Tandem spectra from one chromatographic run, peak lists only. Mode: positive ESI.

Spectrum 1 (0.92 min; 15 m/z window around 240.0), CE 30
DOMINANT (above 30% of base peak) | 84.9602, 180.9840, 186.9276, 208.8831, 224.9274, 226.8934
INTERMEDIATE (10-30%) | 72.9378, 89.0603, 90.9481, 160.9895, 162.9736, 176.9843, 185.0054, 192.9618, 198.9937, 202.1436, 204.9792, 232.9740

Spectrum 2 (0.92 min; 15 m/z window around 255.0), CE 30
DOMINANT (above 30% of base peak) | 134.9561, 150.9510, 152.9665, 178.9458, 196.9564
INTERMEDIATE (10-30%) | 61.0114, 90.9481, 168.9615
MINOR (below 10%) | 72.9377, 79.0218, 89.9404, 133.9589, 148.9558, 188.9245, 194.9611, 195.9594, 197.9581, 198.9542

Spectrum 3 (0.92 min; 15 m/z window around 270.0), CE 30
DOMINANT (above 30% of base peak) | 61.0114, 150.9510, 168.9615, 218.8683, 226.8935, 264.9827
INTERMEDIATE (10-30%) | 51.9407, 62.0192, 72.9378, 75.0269, 79.0217, 114.0374, 152.9516, 158.0996, 195.9489, 208.8831, 236.8783, 253.8811

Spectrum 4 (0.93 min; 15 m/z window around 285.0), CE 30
DOMINANT (above 30% of base peak) | 61.0114, 208.8833, 209.9643, 218.8682, 224.9271, 226.8936, 284.9299
INTERMEDIATE (10-30%) | 51.9407, 55.9352, 62.0192, 72.9376, 89.0602, 150.9509, 227.9748, 236.8782, 254.8883, 274.9093, 283.2628

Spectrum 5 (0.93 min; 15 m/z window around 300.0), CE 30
DOMINANT (above 30% of base peak) | 51.9408, 61.0114, 62.0192, 79.0218, 192.9620, 193.9713, 208.8826, 213.8853, 218.8679, 224.9274, 225.8853, 226.8933, 234.9888, 236.8776, 237.9595, 254.8885, 268.9042, 284.9305

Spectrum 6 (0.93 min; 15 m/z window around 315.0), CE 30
DOMINANT (above 30% of base peak) | 61.0114, 72.9378, 79.0218, 90.9480, 91.0578, 93.0370, 150.9506, 158.9742, 178.9459, 196.9563, 204.9795, 218.8689, 224.9273, 225.8854, 226.8934, 253.0316, 258.9007, 300.9992

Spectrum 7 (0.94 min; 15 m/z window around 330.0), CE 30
DOMINANT (above 30% of base peak) | 61.0114, 93.0369, 97.0287, 112.0508, 134.9561, 150.9511, 178.9458, 196.9563, 226.8931, 264.8726
INTERMEDIATE (10-30%) | 62.0192, 79.0218, 152.9666, 168.9615, 208.8832, 282.8833, 322.9145, 329.3228

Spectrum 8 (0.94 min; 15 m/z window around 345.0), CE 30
DOMINANT (above 30% of base peak) | 77.0424, 91.0578, 93.0371, 329.3230
INTERMEDIATE (10-30%) | 59.0319, 61.0113, 62.0192, 73.0474, 75.0266, 79.0216, 105.0733, 136.0615, 150.9506, 196.9570, 330.3250, 343.3384
MINOR (below 10%) | 168.9617, 226.8937

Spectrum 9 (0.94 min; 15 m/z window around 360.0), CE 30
DOMINANT (above 30% of base peak) | 51.9407, 61.0114, 62.0192, 79.0218, 150.9505, 178.9465, 213.8848, 219.8755, 224.9279, 226.8939, 236.9749, 254.8883, 274.9089, 285.8177, 308.8075, 322.9139, 336.8033, 352.8489

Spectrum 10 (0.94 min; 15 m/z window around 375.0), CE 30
DOMINANT (above 30% of base peak) | 51.9408, 61.0114, 62.0192, 79.0219, 91.0577, 97.0287, 188.9246, 213.8855, 215.9022, 218.8685, 225.8858, 226.8926, 236.8780, 263.9470, 282.9410, 313.8847, 352.8465, 368.8215

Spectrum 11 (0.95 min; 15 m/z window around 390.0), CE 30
DOMINANT (above 30% of base peak) | 149.0233, 196.9564
INTERMEDIATE (10-30%) | 57.0706, 61.0112, 71.0862, 79.0217, 134.9561, 150.0263, 150.9510, 152.9674, 167.0337, 178.9465, 186.9281, 208.8837, 332.8593, 389.3263
MINOR (below 10%) | 226.8940, 334.8514

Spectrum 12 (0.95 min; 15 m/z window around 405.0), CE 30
DOMINANT (above 30% of base peak) | 62.0244, 79.0218, 134.9558, 150.9510, 178.9462, 196.9568, 226.8934, 254.8891, 264.8728, 308.8082, 324.8758, 336.8035, 342.8878
INTERMEDIATE (10-30%) | 62.0191, 72.9378, 208.8827, 234.9008, 282.8849

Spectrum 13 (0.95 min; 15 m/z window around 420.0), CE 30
DOMINANT (above 30% of base peak) | 57.0707, 71.0862, 85.1017, 149.0230
INTERMEDIATE (10-30%) | 62.0192, 79.0219, 127.1482, 150.0266, 226.8946
MINOR (below 10%) | 61.0114, 65.3713, 102.7144, 120.9411, 150.9511, 160.2166, 294.7562, 352.8457, 408.8608

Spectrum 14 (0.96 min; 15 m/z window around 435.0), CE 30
DOMINANT (above 30% of base peak) | 51.9407, 51.9664, 62.0192, 63.4207, 63.9553, 71.0859, 76.4130, 79.0218, 82.8391, 96.1876, 150.9510, 178.9477, 196.9557, 266.6704, 330.2246, 336.8028, 341.8539, 424.9259

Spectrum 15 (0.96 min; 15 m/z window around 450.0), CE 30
DOMINANT (above 30% of base peak) | 79.0218, 149.0232
INTERMEDIATE (10-30%) | 51.9408, 62.0191, 65.7659, 82.9204, 138.0047, 167.0334, 196.9565, 214.9023, 220.3313, 283.2997, 336.7999, 337.8079, 424.3252

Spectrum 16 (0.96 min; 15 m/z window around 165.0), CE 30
DOMINANT (above 30% of base peak) | 61.0114, 84.9602, 157.0107
INTERMEDIATE (10-30%) | 55.9351, 72.9377, 90.9481, 102.9705, 105.9350, 108.9585, 116.9664, 123.9454, 130.9817, 132.9585, 141.0158, 144.9973, 159.0129
MINOR (below 10%) | 97.0079, 120.9809

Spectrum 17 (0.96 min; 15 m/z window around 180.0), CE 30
DOMINANT (above 30% of base peak) | 79.0218, 134.9560, 150.9510, 152.9665, 168.9615
INTERMEDIATE (10-30%) | 61.0114, 72.9377, 89.9403, 90.9481
MINOR (below 10%) | 56.9430, 71.9299, 84.9602, 107.9507, 118.9427, 125.9610, 132.9591, 133.9589, 136.9527

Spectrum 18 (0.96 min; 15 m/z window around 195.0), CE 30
DOMINANT (above 30% of base peak) | 61.0114, 72.9377, 90.9481, 134.9560, 150.9510, 152.9664, 157.0108, 166.9952, 168.9616, 177.9563, 185.0058, 194.9901
INTERMEDIATE (10-30%) | 55.9352, 79.0218, 89.0602, 163.9771, 178.9450, 184.9699

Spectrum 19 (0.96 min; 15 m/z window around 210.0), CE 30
DOMINANT (above 30% of base peak) | 61.0114, 157.0107
INTERMEDIATE (10-30%) | 55.9351, 62.0192, 72.9378, 90.9481, 134.9560, 150.9509, 168.9615, 180.9614
MINOR (below 10%) | 79.0217, 105.9173, 108.9584, 152.9665, 165.9381, 183.9486, 192.9623, 196.9561

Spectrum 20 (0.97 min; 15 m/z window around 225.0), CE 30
DOMINANT (above 30% of base peak) | 61.0114, 62.0192, 159.0129, 184.1331, 192.9621, 224.9274
INTERMEDIATE (10-30%) | 84.9602, 90.9482, 116.9663, 130.9818, 144.9973, 157.0106, 158.9533, 165.0064, 193.9684, 196.9329, 219.0129, 224.1280

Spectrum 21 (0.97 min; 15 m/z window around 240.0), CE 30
DOMINANT (above 30% of base peak) | 84.9602, 180.9841, 186.9277, 208.8830, 224.9274, 226.8935
INTERMEDIATE (10-30%) | 51.9407, 72.9378, 89.0602, 185.0059, 192.9623, 193.9705, 198.9947, 202.1435, 215.9013, 220.9219, 224.8989, 236.8780

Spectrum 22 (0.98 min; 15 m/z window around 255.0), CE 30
DOMINANT (above 30% of base peak) | 134.9560, 150.9510, 152.9664, 178.9458, 196.9564
INTERMEDIATE (10-30%) | 61.0114, 90.9481, 168.9614
MINOR (below 10%) | 72.9377, 79.0217, 89.9403, 133.9590, 152.9510, 176.9503, 194.9612, 197.9582, 198.9543, 218.8684

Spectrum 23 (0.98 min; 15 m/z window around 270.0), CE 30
DOMINANT (above 30% of base peak) | 51.9408, 55.9351, 61.0114, 62.0192, 72.9377, 75.0268, 114.0376, 150.9511, 158.0994, 168.9615, 195.9483, 208.8836, 218.8684, 219.8748, 226.8937, 236.8784, 253.8801, 264.9134

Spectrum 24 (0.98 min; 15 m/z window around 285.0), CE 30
DOMINANT (above 30% of base peak) | 61.0114, 208.8829, 209.9641, 218.8681, 224.9271, 226.8935, 284.9297
INTERMEDIATE (10-30%) | 51.9408, 62.0191, 89.0601, 150.9510, 196.9326, 219.8742, 236.8778, 253.8812, 254.8881, 274.9100, 283.2627

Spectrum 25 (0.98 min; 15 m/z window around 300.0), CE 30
DOMINANT (above 30% of base peak) | 51.9407, 55.9351, 61.0114, 62.0193, 79.0217, 192.9619, 208.8833, 213.8864, 218.8684, 223.9436, 224.9285, 225.8853, 226.8934, 234.9867, 236.8781, 237.9594, 254.8882, 268.9040

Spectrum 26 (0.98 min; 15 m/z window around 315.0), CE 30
DOMINANT (above 30% of base peak) | 61.0114, 72.9378, 77.0422, 79.0217, 84.9601, 90.9481, 91.0578, 93.0370, 134.9561, 150.9513, 178.9456, 196.9566, 202.9117, 218.8682, 224.9276, 225.8862, 226.8931, 258.9010

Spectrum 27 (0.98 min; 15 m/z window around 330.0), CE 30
DOMINANT (above 30% of base peak) | 61.0114, 93.0370, 97.0286, 112.0507, 150.9513, 152.9668, 168.9613, 178.9458, 196.9566, 226.8935, 264.8719, 282.8821
INTERMEDIATE (10-30%) | 51.9407, 77.0423, 79.0217, 98.9844, 134.9561, 225.8866

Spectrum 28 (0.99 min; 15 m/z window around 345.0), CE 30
DOMINANT (above 30% of base peak) | 77.0423, 79.0216, 91.0579, 93.0371, 329.3231
INTERMEDIATE (10-30%) | 59.0320, 61.0112, 69.0706, 73.0476, 75.0267, 97.1016, 105.0731, 136.0616, 196.9567, 330.3258, 343.3401
MINOR (below 10%) | 83.0862, 119.0889

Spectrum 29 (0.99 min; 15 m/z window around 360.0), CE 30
DOMINANT (above 30% of base peak) | 51.9407, 57.9356, 61.0113, 62.0191, 79.0218, 91.7611, 150.9511, 168.9625, 224.9286, 226.8937, 254.8879, 273.9583, 285.8162, 297.8145, 302.9057, 308.8091, 316.8648, 336.8049

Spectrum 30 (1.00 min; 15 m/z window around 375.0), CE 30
DOMINANT (above 30% of base peak) | 51.9408, 61.0114, 62.0193, 79.0218, 91.0580, 97.0287, 178.9462, 188.9246, 224.9270, 225.8859, 226.8933, 263.9471, 266.9351, 282.9415, 313.8849, 314.8660, 336.8025, 352.8465

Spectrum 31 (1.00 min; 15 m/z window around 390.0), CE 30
DOMINANT (above 30% of base peak) | 149.0232
INTERMEDIATE (10-30%) | 51.9407, 57.0706, 61.0114, 71.0862, 79.0218, 150.9511, 167.0341, 178.9464, 186.9277, 196.9565, 208.8829
MINOR (below 10%) | 72.9378, 150.0269, 152.9666, 308.8073, 332.8589, 354.8144

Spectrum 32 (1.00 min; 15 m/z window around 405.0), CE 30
DOMINANT (above 30% of base peak) | 62.0192, 79.0219, 196.9569, 208.8838, 224.9269, 226.8925, 264.8726, 282.8820, 308.8075, 324.8783, 336.8035, 342.8900, 352.8454
INTERMEDIATE (10-30%) | 62.0245, 150.9510, 152.9660, 178.9459, 340.8969

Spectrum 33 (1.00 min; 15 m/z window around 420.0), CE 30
DOMINANT (above 30% of base peak) | 57.0706, 71.0863, 85.1016, 149.0232
INTERMEDIATE (10-30%) | 62.0192, 91.7546, 127.1483
MINOR (below 10%) | 72.0895, 79.0215, 83.2287, 110.3186, 150.0262, 226.8940, 282.8822, 291.1001, 335.4183, 386.7947, 395.4315

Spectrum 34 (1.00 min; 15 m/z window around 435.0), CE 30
DOMINANT (above 30% of base peak) | 51.9407, 55.9350, 61.0113, 62.0192, 77.5087, 77.8406, 79.0218, 89.9107, 93.8286, 98.9583, 98.9846, 144.2275, 172.6224, 246.6012, 336.8041, 340.9970, 348.7615, 393.0688

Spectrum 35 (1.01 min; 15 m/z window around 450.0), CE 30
DOMINANT (above 30% of base peak) | 79.0219, 149.0234
INTERMEDIATE (10-30%) | 51.9409, 52.0442, 52.5018, 56.3592, 69.0709, 71.0862, 75.4126, 77.4807, 86.6902, 91.0580, 91.9324, 107.5322, 186.9271, 226.8948

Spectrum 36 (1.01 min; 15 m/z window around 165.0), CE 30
DOMINANT (above 30% of base peak) | 61.0114, 84.9602, 157.0107
INTERMEDIATE (10-30%) | 55.9351, 70.0658, 72.9377, 90.9481, 102.9705, 105.9350, 116.9664, 123.9453, 130.9817, 132.9586, 141.0157, 144.9972, 159.0128
MINOR (below 10%) | 97.0079, 120.9809

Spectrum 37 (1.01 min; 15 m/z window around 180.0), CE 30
DOMINANT (above 30% of base peak) | 61.0114, 79.0218, 134.9561, 150.9510, 152.9665, 168.9615
INTERMEDIATE (10-30%) | 72.9377, 89.9403, 90.9481, 125.9610, 132.9591, 133.9590
MINOR (below 10%) | 84.9602, 107.9508, 118.9428, 136.9526, 159.0143, 177.9563

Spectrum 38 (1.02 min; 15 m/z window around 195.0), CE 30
DOMINANT (above 30% of base peak) | 61.0113, 79.0218, 89.0602, 90.9482, 134.9561, 150.9510, 152.9664, 157.0108, 166.9954, 168.9616, 177.9565, 178.9453, 185.0058, 194.9901
INTERMEDIATE (10-30%) | 55.9352, 72.9378, 174.9846, 184.9696

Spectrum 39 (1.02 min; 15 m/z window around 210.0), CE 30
DOMINANT (above 30% of base peak) | 61.0114, 157.0107
INTERMEDIATE (10-30%) | 55.9351, 62.0192, 72.9377, 90.9481, 134.9562, 150.9510, 168.9615, 180.9615, 192.9625
MINOR (below 10%) | 71.9300, 105.9173, 108.9585, 152.9666, 165.9381, 183.9486, 196.9562

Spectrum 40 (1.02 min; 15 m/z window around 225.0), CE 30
DOMINANT (above 30% of base peak) | 61.0114, 62.0192, 159.0129, 184.1331, 192.9621, 224.9276
INTERMEDIATE (10-30%) | 72.9378, 84.9602, 90.9481, 116.9662, 130.9817, 144.9975, 157.0101, 158.9537, 165.0065, 196.9328, 219.0134, 224.1281

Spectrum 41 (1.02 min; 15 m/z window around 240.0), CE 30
DOMINANT (above 30% of base peak) | 84.9602, 180.9840, 186.9277, 208.8831, 224.9274, 226.8935
INTERMEDIATE (10-30%) | 55.9351, 72.9378, 89.0602, 90.9481, 180.8880, 185.0057, 192.9621, 202.1435, 218.8680, 220.9229, 224.8989, 236.8784

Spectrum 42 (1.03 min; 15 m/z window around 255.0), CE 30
DOMINANT (above 30% of base peak) | 134.9560, 150.9510, 152.9665, 178.9458, 196.9564
INTERMEDIATE (10-30%) | 61.0114, 90.9481, 168.9615
MINOR (below 10%) | 72.9377, 79.0218, 89.9403, 112.0760, 133.9590, 194.9606, 197.9580, 198.9544, 208.8831, 216.1592

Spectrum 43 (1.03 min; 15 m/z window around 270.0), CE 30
DOMINANT (above 30% of base peak) | 51.9408, 55.9351, 61.0114, 72.9379, 75.0270, 79.0218, 90.9480, 195.9490, 208.8833, 218.8683, 219.8745, 226.8937, 236.8780, 253.8803, 264.9132
INTERMEDIATE (10-30%) | 57.0707, 150.9513, 180.8877

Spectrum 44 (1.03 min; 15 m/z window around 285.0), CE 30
DOMINANT (above 30% of base peak) | 61.0114, 209.9645, 218.8681, 224.9270, 226.8936, 283.2625, 284.9297
INTERMEDIATE (10-30%) | 51.9408, 55.9351, 62.0192, 89.0602, 90.9482, 133.0860, 208.8833, 236.8783, 253.8817, 254.8879, 274.9097

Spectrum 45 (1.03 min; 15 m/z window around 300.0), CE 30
DOMINANT (above 30% of base peak) | 51.9408, 61.0114, 62.0193, 192.9618, 208.8831, 213.8850, 218.8684, 224.9269, 225.8857, 226.8936, 234.9886, 236.8785, 237.9585, 254.8891, 268.9050
INTERMEDIATE (10-30%) | 55.9351, 196.9570, 219.8747

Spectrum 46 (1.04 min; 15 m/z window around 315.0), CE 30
DOMINANT (above 30% of base peak) | 51.9407, 61.0113, 62.0192, 77.0423, 79.0217, 91.0579, 93.0371, 134.9561, 150.9512, 178.9455, 196.9564, 202.9114, 208.8833, 224.9271, 226.8931, 258.9014
INTERMEDIATE (10-30%) | 152.9673, 218.8687

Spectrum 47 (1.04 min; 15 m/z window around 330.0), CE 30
DOMINANT (above 30% of base peak) | 61.0114, 62.0192, 79.0218, 93.0371, 97.0286, 112.0508, 134.9564, 150.9512, 152.9669, 178.9456, 196.9564, 226.8934, 264.8731, 329.3224
INTERMEDIATE (10-30%) | 91.0579, 168.9614, 208.8833, 282.8834

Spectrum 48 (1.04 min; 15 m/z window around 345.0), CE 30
DOMINANT (above 30% of base peak) | 75.0267, 77.0423, 91.0578, 93.0371, 329.3230
INTERMEDIATE (10-30%) | 61.0112, 79.0217, 105.0733, 136.0614, 330.3256, 343.3399
MINOR (below 10%) | 57.0706, 59.0322, 62.0192, 69.0706, 73.0475, 119.0888, 226.8934

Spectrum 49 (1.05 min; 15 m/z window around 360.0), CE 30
DOMINANT (above 30% of base peak) | 51.9408, 61.0116, 62.0192, 72.9030, 72.9376, 79.0220, 91.0579, 97.0291, 215.9005, 224.9276, 238.0845, 252.3712, 274.9094, 275.0890, 310.8963, 336.8018, 342.8840, 352.8494

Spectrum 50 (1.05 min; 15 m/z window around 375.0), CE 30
DOMINANT (above 30% of base peak) | 51.9408, 61.0114, 84.9604, 91.0577, 91.7613, 97.0286, 183.9244, 196.9568, 224.9268, 225.8857, 226.8935, 254.8896, 263.9467, 264.8722, 266.9360, 282.9411, 314.8676, 352.8471

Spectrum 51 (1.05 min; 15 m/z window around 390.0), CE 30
DOMINANT (above 30% of base peak) | 149.0232
INTERMEDIATE (10-30%) | 51.9407, 57.0706, 71.0862, 72.9377, 79.0219, 91.7545, 167.0340, 178.9464, 196.9559, 226.8941, 332.8585, 389.3273
MINOR (below 10%) | 61.0112, 84.9598, 152.9678, 186.9277, 374.8322

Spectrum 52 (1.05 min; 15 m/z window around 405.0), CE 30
DOMINANT (above 30% of base peak) | 79.0219, 196.9566, 208.8827, 226.8938, 236.8775, 326.8198, 336.8037
INTERMEDIATE (10-30%) | 51.9408, 61.0112, 62.0193, 62.0245, 72.9381, 180.8891, 308.8069, 314.8194, 342.8862, 352.8466, 384.8247

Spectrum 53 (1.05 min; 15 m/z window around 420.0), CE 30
DOMINANT (above 30% of base peak) | 57.0707, 71.0862, 85.1017, 149.0232
INTERMEDIATE (10-30%) | 79.0219, 127.1482, 226.8944
MINOR (below 10%) | 62.0192, 69.0705, 122.5130, 150.0269, 160.1876, 167.0347, 168.1874, 186.9272, 208.8829, 301.4142, 386.7752

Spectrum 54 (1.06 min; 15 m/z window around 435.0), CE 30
DOMINANT (above 30% of base peak) | 51.0162, 51.9408, 56.2482, 57.0707, 62.0194, 79.0219, 91.7551, 112.9584, 161.8528, 233.9630, 248.6073, 289.2399, 336.8028, 381.7996, 415.4151, 421.2920, 433.1761

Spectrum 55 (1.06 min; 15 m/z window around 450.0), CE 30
DOMINANT (above 30% of base peak) | 79.0218, 149.0233
INTERMEDIATE (10-30%) | 51.9409, 61.0116, 70.0657, 82.3065, 85.1014, 91.0583, 158.1204, 160.0110, 167.0332, 200.1443, 324.8500, 327.7778, 336.8009, 349.7130

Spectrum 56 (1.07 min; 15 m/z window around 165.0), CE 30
DOMINANT (above 30% of base peak) | 61.0114, 70.0658, 84.9602, 157.0107
INTERMEDIATE (10-30%) | 55.9352, 72.9377, 90.9481, 102.9705, 105.9350, 112.0759, 116.9664, 123.9454, 130.9817, 132.9587, 141.0158, 144.9974, 159.0126
MINOR (below 10%) | 116.0708

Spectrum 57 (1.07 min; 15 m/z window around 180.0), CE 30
DOMINANT (above 30% of base peak) | 61.0114, 79.0218, 134.9560, 150.9510, 152.9665, 168.9615
INTERMEDIATE (10-30%) | 72.9377, 90.9481, 125.9610, 132.9592, 133.9590
MINOR (below 10%) | 71.9300, 84.9602, 89.9403, 107.9507, 136.9526, 173.0056, 177.9563

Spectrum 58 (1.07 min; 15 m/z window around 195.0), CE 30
DOMINANT (above 30% of base peak) | 61.0114, 89.0601, 90.9482, 134.9560, 150.9510, 152.9664, 157.0107, 166.9953, 168.9616, 177.9564, 184.9695, 185.0058, 189.0009, 194.9903
INTERMEDIATE (10-30%) | 72.9378, 79.0217, 163.9769, 174.9846

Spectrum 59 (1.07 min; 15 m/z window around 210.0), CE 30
DOMINANT (above 30% of base peak) | 61.0114, 157.0107
INTERMEDIATE (10-30%) | 55.9351, 62.0192, 72.9377, 90.9481, 105.9173, 108.9585, 134.9562, 150.9510, 152.9666, 168.9615, 180.9614, 183.9487, 196.9320
MINOR (below 10%) | 118.9249, 165.9381, 192.9624

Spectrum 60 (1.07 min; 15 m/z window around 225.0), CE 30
DOMINANT (above 30% of base peak) | 61.0114, 62.0192, 159.0128, 184.1331, 192.9622, 224.1277, 224.9274
INTERMEDIATE (10-30%) | 55.9352, 72.9378, 84.9602, 90.9482, 130.9817, 141.0003, 144.9973, 165.0065, 196.9325, 219.0133, 222.9605

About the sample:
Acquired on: Thermo Q Exactive Orbitrap
Run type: standard
Method: positive ion mode, C18 reversed phase
Material: small molecule standard mixes
Sample: pulldowngroup: standards; sample source: standards (STD)
Data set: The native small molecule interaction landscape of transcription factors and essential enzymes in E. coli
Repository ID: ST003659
